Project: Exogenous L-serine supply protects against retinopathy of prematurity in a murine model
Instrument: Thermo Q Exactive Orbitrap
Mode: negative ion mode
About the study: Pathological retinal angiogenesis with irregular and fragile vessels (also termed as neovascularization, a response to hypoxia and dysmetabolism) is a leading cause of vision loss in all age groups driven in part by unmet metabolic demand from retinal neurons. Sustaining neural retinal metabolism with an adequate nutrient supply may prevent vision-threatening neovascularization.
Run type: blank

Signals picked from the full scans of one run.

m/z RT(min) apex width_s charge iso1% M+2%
390.867 16.87 8.2e3 16 - - -
254.880 16.87 7.7e3 14 - - -
338.894 16.87 7.4e3 33 - - -
408.878 16.87 6.7e3 16 - - -
134.046 16.87 6.6e3 25 - - -
478.801 16.87 6.4e3 40 - - -
88.039 16.87 5.7e3 69 - - -
136.990 16.87 5.4e3 59 - - -
360.933 16.87 5.3e3 7 - - -
92.024 16.90 2.5e4 14 - - -
414.874 16.90 8.8e3 31 - - -
137.034 16.90 8.3e3 82 - - -
406.901 16.90 6.5e3 25 - - -
161.082 16.90 6.4e3 32 - - -
147.028 16.92 1.1e4 60 - - -
245.042 16.92 5.1e3 20 - - -
146.044 16.94 9.4e3 44 - - -
348.933 16.94 6.6e3 30 - - -
487.128 16.94 6.1e3 7 - - -
474.841 16.96 1.2e4 15 - - -
205.070 16.96 7.0e3 27 - - -
177.039 16.96 5.4e3 25 - - -
210.930 16.99 1.0e4 45 - - -
890.280 16.99 8.2e3 15 2 81 -
159.066 17.01 1.8e4 19 - - -
175.061 17.01 1.5e4 40 - - -
198.077 17.01 1.2e4 27 - - -
161.045 17.01 1.0e4 12 - - -
214.072 17.01 8.1e3 34 - - -
563.109 17.01 7.4e3 39 - - -
146.034 17.01 7.0e3 28 - - -
135.055 17.01 6.9e3 17 - - -
156.055 17.01 6.4e3 36 - - -
116.024 17.01 6.2e3 62 - - -
201.077 17.01 6.1e3 28 - - -
196.903 17.01 5.7e3 23 - - -
183.010 17.01 5.6e3 29 - - -
89.013 17.01 5.6e3 23 - - -
208.933 17.03 2.2e4 106 - - -
216.920 17.03 6.5e3 18 - - -
119.060 17.06 5.8e3 20 - - -
94.963 17.08 2.5e4 11 - - -
120.019 17.10 2.4e4 14 - - -
317.873 17.12 2.5e4 15 - - -
150.066 17.12 1.6e4 79 - - -
177.077 17.12 1.2e4 36 - - -
339.855 17.12 8.0e3 14 - - -
162.077 17.12 5.7e3 32 - - -
96.055 17.12 5.3e3 73 - - -
125.034 17.15 8.1e3 17 - - -
164.034 17.15 7.8e3 81 - - -
188.091 17.15 5.2e3 34 - - -
192.918 17.17 7.0e3 55 - - -
134.045 17.17 6.0e3 22 - - -
119.023 17.19 7.5e3 14 - - -
84.705 17.19 6.8e3 43 - - -
172.915 17.22 1.9e4 8 - - -
286.911 17.22 9.0e3 76 - - -
146.071 17.22 7.6e3 64 - - -
158.046 17.22 5.5e3 36 - - -
216.920 17.24 8.6e3 14 - - -
225.088 17.24 6.5e3 26 - - -
188.056 17.24 5.9e3 28 - - -
108.055 17.24 5.5e3 14 - - -
94.996 17.29 3.1e4 17 - - -
172.997 17.29 1.8e4 17 - - -
213.088 17.29 6.3e3 23 - - -
183.066 17.29 6.2e3 7 - - -
149.046 17.33 8.2e3 7 - - -
94.962 17.36 3.1e4 7 - - -
183.999 17.36 1.4e4 147 - - -
196.927 17.36 1.1e4 164 - - -
256.894 17.36 9.0e3 204 - - -
274.880 17.38 9.0e3 54 - - -
274.924 17.38 5.3e3 22 - - -
305.926 17.40 5.5e3 32 - - -
216.920 17.45 1.1e4 17 - - -
88.489 17.45 5.4e3 37 - - -
152.926 17.45 5.2e3 37 - - -
134.046 17.47 7.4e3 18 - - -
140.009 17.47 6.5e3 72 - - -
84.706 17.47 6.1e3 29 - - -
371.867 17.49 7.6e3 78 - - -
321.100 17.49 6.7e3 78 - - -
201.077 17.49 6.3e3 10 - - -
285.798 17.51 6.8e3 40 - - -
283.800 17.51 5.8e3 99 - - -
172.916 17.54 1.9e4 12 - - -
76.957 17.54 7.6e3 23 - - -
118.993 17.54 7.3e3 25 - - -
78.386 17.56 6.2e3 15 - - -
180.990 17.56 5.6e3 16 - - -
94.996 17.63 3.1e4 21 - - -
121.020 17.65 5.4e3 89 - - -
78.384 17.68 7.0e3 27 - - -
139.997 17.68 6.2e3 25 - - -
208.834 17.68 5.6e3 70 - - -
94.963 17.70 2.9e4 16 - - -
172.915 17.70 2.2e4 7 - - -
216.920 17.70 1.2e4 11 - - -
